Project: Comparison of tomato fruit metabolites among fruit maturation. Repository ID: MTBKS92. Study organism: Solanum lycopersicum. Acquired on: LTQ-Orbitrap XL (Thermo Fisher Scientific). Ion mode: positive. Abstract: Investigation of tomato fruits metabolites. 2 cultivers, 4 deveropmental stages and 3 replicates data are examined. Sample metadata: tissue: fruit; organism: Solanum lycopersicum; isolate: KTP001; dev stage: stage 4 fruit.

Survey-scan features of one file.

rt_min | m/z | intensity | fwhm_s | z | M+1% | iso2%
79.57 | 811.919 | 3.4e4 | 24 | - | - | -
79.83 | 235.184 | 8.4e4 | 31 | - | - | -
79.96 | 199.292 | 3.6e4 | 22 | - | - | -
80.03 | 235.175 | 6.2e4 | 27 | - | - | -
80.13 | 540.947 | 3.6e4 | 33 | - | - | -
80.16 | 235.191 | 3.8e4 | 12 | - | - | -
80.26 | 534.937 | 4.3e4 | 24 | - | - | -
80.29 | 811.418 | 7.1e4 | 31 | 1 | 10 | -
80.29 | 540.612 | 4.4e4 | 20 | - | - | -
80.35 | 199.294 | 5.1e4 | 33 | - | - | -
80.39 | 327.099 | 3.4e4 | 20 | - | - | -
80.61 | 235.184 | 9.6e4 | 37 | - | - | -
80.61 | 235.176 | 7.5e4 | 33 | - | - | -
80.61 | 327.107 | 3.7e4 | 6 | - | - | -
80.68 | 235.174 | 7.5e4 | 20 | - | - | -
80.68 | 199.295 | 4.7e4 | 29 | - | - | -
80.68 | 327.111 | 4.0e4 | 14 | - | - | -
80.81 | 776.232 | 8.7e4 | 16 | 1 | 54 | 50
80.84 | 199.296 | 3.6e4 | 12 | - | - | -
80.97 | 199.298 | 3.7e4 | 12 | - | - | -
81.33 | 444.405 | 4.2e4 | 20 | 1 | 28 | -
81.33 | 540.947 | 3.9e4 | 29 | - | - | -
81.53 | 199.304 | 4.2e4 | 16 | - | - | -
81.56 | 327.113 | 4.1e4 | 22 | - | - | -
81.59 | 235.177 | 6.5e4 | 37 | - | - | -
81.59 | 327.107 | 4.4e4 | 16 | - | - | -
81.72 | 199.305 | 6.2e4 | 12 | - | - | -
81.72 | 235.174 | 3.5e4 | 25 | - | - | -
81.89 | 235.189 | 3.4e4 | 20 | - | - | -
82.05 | 327.120 | 3.5e4 | 37 | - | - | -
82.08 | 199.306 | 3.9e4 | 14 | - | - | -
82.12 | 327.112 | 3.6e4 | 25 | - | - | -
82.15 | 235.185 | 5.6e4 | 51 | - | - | -
82.18 | 235.184 | 8.0e4 | 53 | - | - | -
82.21 | 235.176 | 6.1e4 | 69 | - | - | -
82.67 | 199.307 | 4.2e4 | 22 | - | - | -
82.70 | 235.171 | 4.0e4 | 12 | - | - | -
83.03 | 235.184 | 7.9e4 | 16 | 1 | 19 | -
83.06 | 235.176 | 6.0e4 | 35 | - | - | -
83.26 | 327.124 | 4.1e4 | 14 | - | - | -
83.29 | 235.185 | 5.2e4 | 18 | - | - | -
83.29 | 534.937 | 3.5e4 | 22 | - | - | -
83.56 | 235.175 | 7.0e4 | 39 | - | - | -
83.59 | 199.313 | 3.5e4 | 24 | - | - | -
83.59 | 235.188 | 3.5e4 | 16 | - | - | -
83.85 | 102.091 | 2.8e5 | 14 | - | - | -
84.01 | 235.177 | 9.3e4 | 28 | - | - | -
84.11 | 104.107 | 6.1e4 | 79 | - | - | -
84.21 | 850.251 | 1.0e5 | 14 | 1 | 60 | 46
84.41 | 235.175 | 7.6e4 | 28 | - | - | -
84.44 | 102.091 | 2.3e5 | 8 | - | - | -
84.47 | 199.313 | 3.8e4 | 26 | - | - | -
84.54 | 102.091 | 2.5e5 | 16 | - | - | -
84.60 | 199.314 | 3.7e4 | 28 | - | - | -
84.70 | 235.184 | 1.2e5 | 20 | - | - | -
84.70 | 235.176 | 9.5e4 | 34 | - | - | -
84.70 | 378.044 | 3.5e4 | 55 | - | - | -
84.90 | 199.315 | 3.5e4 | 47 | - | - | -
85.06 | 536.165 | 4.8e4 | 14 | 1 | 34 | 18
85.16 | 199.317 | 3.4e4 | 14 | - | - | -
85.39 | 235.176 | 8.9e4 | 10 | - | - | -
85.39 | 235.175 | 6.2e4 | 43 | - | - | -
85.89 | 235.187 | 4.5e4 | 61 | - | - | -
85.92 | 199.320 | 3.9e4 | 27 | - | - | -
85.95 | 235.174 | 6.2e4 | 31 | - | - | -
86.11 | 199.322 | 3.5e4 | 26 | - | - | -
86.31 | 199.321 | 3.6e4 | 31 | - | - | -
86.90 | 924.270 | 8.0e4 | 14 | - | - | -
86.94 | 235.176 | 8.8e4 | 28 | - | - | -
86.94 | 925.270 | 7.6e4 | 12 | 1 | 63 | 35
87.07 | 235.174 | 7.5e4 | 39 | - | - | -
87.13 | 235.184 | 1.2e5 | 26 | - | - | -
87.23 | 235.176 | 7.3e4 | 28 | - | - | -
87.36 | 199.322 | 4.0e4 | 33 | - | - | -
87.49 | 584.473 | 1.9e5 | 918 | - | - | -
87.49 | 408.368 | 6.9e4 | 904 | - | - | -
87.53 | 235.188 | 4.4e4 | 24 | - | - | -
87.66 | 235.185 | 1.2e5 | 10 | - | - | -
87.92 | 199.322 | 4.0e4 | 12 | - | - | -
87.95 | 610.184 | 2.8e5 | 14 | 1 | 38 | 24
88.02 | 311.001 | 1.1e5 | 2995 | - | - | -
88.02 | 235.175 | 7.7e4 | 14 | - | - | -
88.02 | 703.540 | 5.9e4 | 832 | - | - | -
88.02 | 717.555 | 4.5e4 | 828 | 1 | 25 | -
88.02 | 333.300 | 4.3e4 | 759 | 1 | 20 | -
88.02 | 235.189 | 3.8e4 | 30 | - | - | -
88.05 | 810.916 | 2.1e5 | 403 | - | - | -
88.05 | 818.412 | 4.9e4 | 258 | - | - | -
88.08 | 199.325 | 3.5e4 | 30 | - | - | -
88.11 | 732.547 | 3.5e4 | 219 | - | - | -
88.34 | 811.418 | 8.9e4 | 130 | - | - | -
88.38 | 562.540 | 3.7e4 | 32 | 1 | 26 | -
88.44 | 750.522 | 6.7e4 | 16 | 1 | 51 | 13
88.48 | 897.627 | 1.5e5 | 14 | 1 | 64 | 20
88.48 | 1038.485 | 1.2e5 | 14 | 1 | 57 | 92
88.48 | 764.538 | 9.6e4 | 16 | 1 | 40 | 11
88.48 | 708.511 | 6.5e4 | 14 | 1 | 48 | 10
88.48 | 694.496 | 5.1e4 | 12 | 1 | 50 | -
88.64 | 235.169 | 4.2e4 | 10 | - | - | -
88.68 | 235.175 | 6.4e4 | 30 | - | - | -
88.68 | 235.192 | 4.1e4 | 14 | - | - | -
88.68 | 235.169 | 3.6e4 | 69 | - | - | -
88.71 | 235.176 | 8.5e4 | 8 | - | - | -
88.81 | 235.185 | 1.3e5 | 35 | 1 | 15 | -
88.97 | 235.171 | 4.0e4 | 16 | - | - | -
89.07 | 453.398 | 4.3e4 | 761 | - | - | -
89.07 | 620.582 | 3.7e4 | 35 | 1 | 30 | -
89.07 | 199.323 | 3.5e4 | 26 | - | - | -
89.14 | 998.289 | 6.7e4 | 14 | 1 | 83 | 54
89.40 | 235.176 | 1.1e5 | 16 | - | - | -
89.40 | 237.187 | 8.3e4 | 869 | - | - | -
89.43 | 199.325 | 3.6e4 | 14 | - | - | -
89.66 | 235.186 | 8.1e4 | 16 | - | - | -
89.72 | 659.513 | 7.1e4 | 883 | - | - | -
89.79 | 309.004 | 1.1e5 | 1327 | - | - | -
89.79 | 235.176 | 9.3e4 | 20 | - | - | -
89.86 | 576.556 | 3.6e4 | 39 | 1 | 50 | -
90.08 | 537.535 | 5.0e4 | 27 | 1 | 33 | -
90.25 | 199.327 | 3.6e4 | 18 | - | - | -
90.38 | 684.203 | 1.4e5 | 16 | 1 | 44 | 30
90.74 | 600.468 | 8.2e4 | 881 | - | - | -
90.77 | 818.412 | 5.1e4 | 24 | - | - | -
91.00 | 235.188 | 3.8e4 | 31 | - | - | -
91.03 | 235.172 | 3.6e4 | 18 | - | - | -
91.07 | 327.146 | 3.7e4 | 25 | - | - | -
91.10 | 199.322 | 3.8e4 | 18 | - | - | -
91.26 | 235.176 | 1.1e5 | 31 | - | - | -
91.26 | 235.185 | 9.4e4 | 16 | - | - | -
91.59 | 235.175 | 7.9e4 | 14 | - | - | -
91.72 | 347.315 | 4.1e4 | 759 | - | - | -
91.75 | 235.184 | 1.5e5 | 24 | - | - | -
91.75 | 381.035 | 1.1e5 | 2032 | - | - | -
91.79 | 526.431 | 2.4e5 | 1018 | 1 | 32 | -
91.79 | 570.457 | 2.4e5 | 943 | - | - | -
91.79 | 614.484 | 2.3e5 | 883 | 1 | 35 | -
91.79 | 658.510 | 1.9e5 | 883 | - | - | -
91.79 | 540.447 | 1.8e5 | 1012 | - | - | -
91.79 | 628.499 | 1.7e5 | 908 | 1 | 36 | -
91.79 | 1123.678 | 1.6e5 | 784 | 1 | 73 | 25
91.79 | 438.379 | 1.6e5 | 945 | - | - | -
91.79 | 672.526 | 1.4e5 | 902 | - | - | -
91.79 | 363.310 | 4.4e4 | 822 | - | - | -
91.79 | 790.589 | 3.4e4 | 741 | - | - | -
91.85 | 482.405 | 2.2e5 | 922 | - | - | -
91.85 | 760.578 | 6.1e4 | 865 | - | - | -
91.89 | 688.521 | 5.7e4 | 857 | - | - | -
91.95 | 199.317 | 3.4e4 | 8 | - | - | -
92.15 | 235.191 | 3.6e4 | 45 | - | - | -
92.28 | 235.177 | 1.2e5 | 20 | - | - | -
92.41 | 235.185 | 1.2e5 | 24 | - | - | -
92.51 | 1101.696 | 8.6e4 | 979 | - | - | -
92.51 | 497.424 | 5.7e4 | 902 | - | - | -
92.61 | 199.320 | 3.8e4 | 53 | - | - | -
92.74 | 235.176 | 1.1e5 | 69 | - | - | -
92.74 | 235.187 | 7.0e4 | 22 | - | - | -
92.84 | 810.415 | 2.4e5 | 592 | - | - | -
92.90 | 199.322 | 3.9e4 | 31 | - | - | -
92.93 | 746.562 | 8.6e4 | 885 | - | - | -
92.97 | 235.171 | 4.1e4 | 12 | - | - | -
93.00 | 673.529 | 5.6e4 | 768 | - | - | -
93.10 | 235.176 | 1.1e5 | 41 | - | - | -
93.20 | 327.139 | 3.8e4 | 20 | - | - | -
93.26 | 394.353 | 6.6e4 | 830 | - | - | -
93.29 | 235.174 | 6.7e4 | 18 | - | - | -
93.33 | 235.185 | 1.1e5 | 35 | - | - | -
93.33 | 571.461 | 7.9e4 | 918 | - | - | -
93.49 | 235.177 | 1.0e5 | 14 | - | - | -
93.52 | 483.408 | 6.4e4 | 812 | - | - | -
93.82 | 424.363 | 6.7e4 | 768 | - | - | -
93.82 | 199.319 | 3.6e4 | 33 | - | - | -
93.88 | 199.324 | 3.7e4 | 18 | - | - | -
93.98 | 235.177 | 7.1e4 | 12 | - | - | -
94.05 | 199.319 | 4.0e4 | 39 | - | - | -
94.11 | 512.416 | 9.0e4 | 975 | - | - | -
94.21 | 327.182 | 3.6e4 | 14 | - | - | -
94.28 | 235.185 | 9.9e4 | 43 | 1 | 20 | -
94.34 | 758.222 | 6.6e4 | 24 | 1 | 61 | 37
94.63 | 235.177 | 1.1e5 | 20 | - | - | -
94.63 | 199.322 | 4.1e4 | 10 | - | - | -
94.63 | 327.169 | 3.4e4 | 20 | - | - | -
94.77 | 541.450 | 6.0e4 | 883 | - | - | -
94.80 | 608.268 | 5.4e4 | 775 | - | - | -
94.83 | 235.184 | 1.4e5 | 10 | - | - | -
94.83 | 378.043 | 4.1e4 | 16 | - | - | -
95.16 | 327.152 | 4.1e4 | 12 | - | - | -
95.22 | 235.173 | 5.5e4 | 49 | - | - | -
95.29 | 235.176 | 9.6e4 | 53 | - | - | -
95.42 | 585.476 | 6.9e4 | 865 | - | - | -
95.45 | 439.382 | 4.3e4 | 784 | - | - | -
95.49 | 378.045 | 4.4e4 | 12 | - | - | -
95.71 | 702.536 | 1.5e5 | 910 | - | - | -
95.75 | 236.178 | 6.5e4 | 790 | - | - | -
95.75 | 199.316 | 4.4e4 | 33 | - | - | -
95.88 | 199.314 | 3.6e4 | 10 | - | - | -
96.04 | 312.998 | 3.9e4 | 1135 | - | - | -
96.11 | 565.566 | 3.4e4 | 45 | 1 | 41 | -
96.14 | 1118.723 | 1.0e5 | 822 | - | - | -
96.30 | 382.029 | 7.6e4 | 2182 | - | - | -
96.30 | 235.188 | 5.1e4 | 16 | - | - | -
96.46 | 235.184 | 1.2e5 | 31 | - | - | -
96.46 | 199.310 | 3.4e4 | 8 | - | - | -
96.53 | 556.442 | 8.9e4 | 883 | - | - | -
96.53 | 747.566 | 4.0e4 | 784 | - | - | -
96.60 | 235.176 | 9.2e4 | 25 | - | - | -
96.66 | 421.352 | 4.0e4 | 824 | - | - | -
96.69 | 716.552 | 1.0e5 | 883 | - | - | -
96.69 | 468.389 | 8.6e4 | 889 | - | - | -
96.73 | 644.494 | 7.6e4 | 853 | - | - | -
96.76 | 311.995 | 2.7e5 | 3877 | - | - | -
96.76 | 327.154 | 3.8e4 | 12 | - | - | -
96.89 | 235.176 | 9.1e4 | 10 | - | - | -
96.92 | 235.185 | 1.3e5 | 8 | - | - | -
96.92 | 377.326 | 8.4e4 | 881 | - | - | -
96.92 | 1102.699 | 5.9e4 | 918 | - | - | -
96.92 | 235.192 | 3.5e4 | 18 | - | - | -
97.02 | 818.914 | 4.9e4 | 86 | - | - | -
97.12 | 607.265 | 1.7e5 | 809 | - | - | -
97.12 | 235.177 | 9.4e4 | 8 | - | - | -
97.15 | 378.044 | 3.6e4 | 26 | - | - | -
97.22 | 235.188 | 3.9e4 | 20 | - | - | -
97.41 | 1119.726 | 6.6e4 | 784 | - | - | -
97.45 | 811.919 | 3.6e4 | 71 | - | - | -
97.51 | 235.186 | 7.8e4 | 33 | 1 | 15 | 12
97.61 | 235.175 | 8.2e4 | 33 | - | - | -
97.87 | 102.091 | 2.7e5 | 371 | - | - | -
97.94 | 182.962 | 1.9e5 | 13 | - | - | -
97.94 | 141.958 | 1.7e5 | 9 | - | - | -
97.94 | 182.985 | 1.6e5 | 11 | - | - | -
97.94 | 223.988 | 1.5e5 | 15 | - | - | -
97.94 | 138.091 | 1.3e5 | 9 | - | - | -
97.97 | 145.954 | 2.6e5 | 5 | - | - | -
97.97 | 140.962 | 2.6e5 | 5 | - | - | -
97.97 | 124.964 | 2.4e5 | 6 | - | - | -
97.97 | 273.917 | 2.2e5 | 5 | - | - | -
97.97 | 115.964 | 2.0e5 | 6 | - | - | -
97.97 | 291.890 | 1.7e5 | 5 | - | - | -
97.97 | 141.983 | 1.6e5 | 6 | - | - | -
97.97 | 142.991 | 1.6e5 | 5 | 1 | 19 | -
97.97 | 181.988 | 1.5e5 | 5 | - | - | -
97.97 | 185.989 | 1.3e5 | 5 | - | - | -
97.97 | 188.979 | 1.0e5 | 6 | - | - | -
97.97 | 113.017 | 8.6e4 | 6 | - | - | -
97.97 | 171.992 | 7.7e4 | 6 | - | - | -
97.97 | 100.014 | 6.8e4 | 5 | - | - | -
97.97 | 248.863 | 6.4e4 | 6 | - | - | -
97.97 | 146.980 | 6.3e4 | 10 | - | - | -
97.97 | 110.008 | 6.3e4 | 7 | - | - | -
97.97 | 288.892 | 6.3e4 | 5 | - | - | -
97.97 | 151.035 | 5.5e4 | 690 | - | - | -
97.97 | 327.138 | 5.2e4 | 20 | - | - | -
97.97 | 114.956 | 5.2e4 | 5 | - | - | -
97.97 | 174.957 | 5.0e4 | 6 | - | - | -
97.97 | 165.991 | 4.6e4 | 6 | - | - | -
97.97 | 199.318 | 4.5e4 | 6 | - | - | -
97.97 | 577.980 | 3.6e4 | 17 | - | - | -
97.99 | 271.916 | 2.7e5 | 6 | - | - | -
97.99 | 289.889 | 2.2e5 | 6 | - | - | -
97.99 | 230.890 | 1.9e5 | 6 | - | - | -
97.99 | 111.522 | 1.6e5 | 6 | - | - | -
97.99 | 139.963 | 1.2e5 | 46 | - | - | -
97.99 | 144.982 | 1.2e5 | 11 | - | - | -
97.99 | 138.980 | 1.1e5 | 6 | - | - | -
97.99 | 291.885 | 9.6e4 | 6 | - | - | -
97.99 | 102.034 | 9.2e4 | 8 | - | - | -
97.99 | 154.967 | 7.6e4 | 16 | - | - | -
97.99 | 126.960 | 7.5e4 | 6 | - | - | -
97.99 | 117.960 | 6.4e4 | 6 | - | - | -
97.99 | 286.892 | 6.3e4 | 6 | - | - | -
97.99 | 138.995 | 6.2e4 | 11 | - | - | -
97.99 | 195.993 | 5.9e4 | 21 | - | - | -
97.99 | 112.520 | 5.6e4 | 4 | - | - | -
97.99 | 100.957 | 5.1e4 | 6 | - | - | -
97.99 | 103.956 | 4.2e4 | 11 | - | - | -
98.02 | 327.132 | 6.1e4 | 8 | - | - | -
98.02 | 183.986 | 4.5e4 | 23 | - | - | -
98.04 | 125.986 | 3.0e5 | 9 | - | - | -
98.04 | 287.889 | 2.8e5 | 20 | - | - | -
98.04 | 163.991 | 7.9e4 | 13 | - | - | -
98.07 | 154.990 | 1.5e5 | 35 | - | - | -
98.07 | 180.990 | 9.1e4 | 35 | - | - | -
98.07 | 246.862 | 6.9e4 | 25 | - | - | -
98.07 | 140.951 | 4.4e4 | 27 | - | - | -
98.07 | 285.893 | 4.0e4 | 13 | - | - | -
98.07 | 578.060 | 3.8e4 | 17 | - | - | -
98.07 | 149.988 | 3.6e4 | 20 | - | - | -
98.10 | 120.969 | 4.6e4 | 35 | - | - | -
98.12 | 172.956 | 1.7e5 | 27 | - | - | -
98.12 | 150.020 | 6.1e4 | 12 | - | - | -
98.12 | 327.126 | 5.7e4 | 12 | - | - | -
98.12 | 174.953 | 4.3e4 | 28 | - | - | -
98.12 | 192.061 | 4.1e4 | 52 | - | - | -
98.15 | 111.968 | 4.9e4 | 30 | - | - | -
98.15 | 142.959 | 4.5e4 | 23 | - | - | -
98.15 | 578.092 | 3.8e4 | 8 | - | - | -
98.18 | 131.930 | 4.3e4 | 25 | - | - | -
98.18 | 110.522 | 3.9e4 | 7 | - | - | -
98.21 | 249.939 | 7.3e4 | 36 | - | - | -
98.21 | 199.315 | 4.9e4 | 9 | - | - | -
98.21 | 199.975 | 4.7e4 | 22 | - | - | -
98.21 | 275.938 | 3.8e4 | 36 | - | - | -
98.21 | 327.121 | 3.5e4 | 19 | - | - | -
98.24 | 247.943 | 8.2e4 | 45 | - | - | -
98.24 | 239.995 | 7.4e4 | 33 | - | - | -
98.27 | 127.039 | 2.7e5 | 21 | - | - | -
98.27 | 173.030 | 9.8e4 | 69 | - | - | -
98.27 | 110.522 | 3.9e4 | 16 | - | - | -
98.29 | 200.996 | 6.5e4 | 87 | - | - | -
98.32 | 235.176 | 8.4e4 | 16 | - | - | -
98.32 | 110.060 | 7.6e4 | 39 | - | - | -
98.32 | 145.035 | 4.7e4 | 28 | - | - | -
98.32 | 215.013 | 4.4e4 | 68 | - | - | -
98.35 | 280.118 | 4.5e4 | 53 | - | - | -
98.35 | 178.009 | 4.1e4 | 17 | - | - | -
98.35 | 577.877 | 3.7e4 | 21 | - | - | -
98.35 | 577.782 | 3.6e4 | 21 | - | - | -
98.35 | 577.684 | 3.4e4 | 12 | - | - | -
98.38 | 199.314 | 6.9e4 | 27 | - | - | -
98.38 | 577.823 | 4.4e4 | 16 | - | - | -
98.38 | 577.800 | 3.6e4 | 19 | - | - | -
98.38 | 577.746 | 3.6e4 | 9 | - | - | -
98.41 | 327.106 | 5.8e4 | 14 | - | - | -
98.44 | 577.811 | 3.7e4 | 16 | - | - | -
98.47 | 199.029 | 6.2e4 | 81 | - | - | -
98.47 | 577.757 | 4.6e4 | 23 | - | - | -
98.47 | 327.110 | 3.5e4 | 9 | - | - | -
98.50 | 150.014 | 8.2e4 | 82 | - | - | -
98.50 | 235.187 | 3.8e4 | 20 | - | - | -
98.56 | 578.044 | 3.9e4 | 14 | - | - | -
98.56 | 577.995 | 3.5e4 | 7 | - | - | -
98.62 | 327.096 | 5.6e4 | 25 | - | - | -
98.65 | 130.008 | 2.0e5 | 73 | - | - | -
98.65 | 171.035 | 7.2e4 | 48 | - | - | -
98.68 | 195.088 | 1.5e5 | 37 | - | - | -
98.68 | 199.308 | 5.5e4 | 38 | - | - | -
98.68 | 578.146 | 4.9e4 | 13 | - | - | -
98.68 | 578.112 | 4.2e4 | 13 | - | - | -
98.71 | 327.108 | 6.3e4 | 5 | - | - | -
98.83 | 577.937 | 3.9e4 | 22 | - | - | -
98.83 | 577.967 | 3.9e4 | 31 | - | - | -
98.86 | 327.099 | 5.0e4 | 22 | - | - | -
98.89 | 578.007 | 4.6e4 | 16 | - | - | -
98.98 | 199.311 | 5.9e4 | 25 | - | - | -
98.98 | 577.902 | 4.4e4 | 9 | - | - | -
99.01 | 327.086 | 6.1e4 | 13 | - | - | -
99.04 | 327.112 | 4.6e4 | 13 | - | - | -
99.07 | 195.088 | 1.9e5 | 29 | - | - | -
99.10 | 327.102 | 5.1e4 | 11 | - | - | -
99.22 | 148.019 | 3.5e4 | 83 | - | - | -
99.31 | 327.085 | 5.1e4 | 9 | - | - | -
99.38 | 199.309 | 6.4e4 | 13 | - | - | -
99.38 | 327.074 | 5.4e4 | 9 | - | - | -
99.47 | 577.818 | 4.5e4 | 15 | - | - | -
99.50 | 577.836 | 3.5e4 | 49 | - | - | -
99.53 | 327.093 | 5.1e4 | 18 | - | - | -
99.56 | 327.079 | 4.7e4 | 26 | - | - | -
99.65 | 195.088 | 2.6e5 | 26 | - | - | -
99.65 | 327.084 | 6.8e4 | 7 | - | - | -
99.65 | 578.154 | 4.1e4 | 13 | - | - | -
99.77 | 327.098 | 6.1e4 | 17 | - | - | -
99.90 | 235.176 | 6.5e4 | 8 | - | - | -
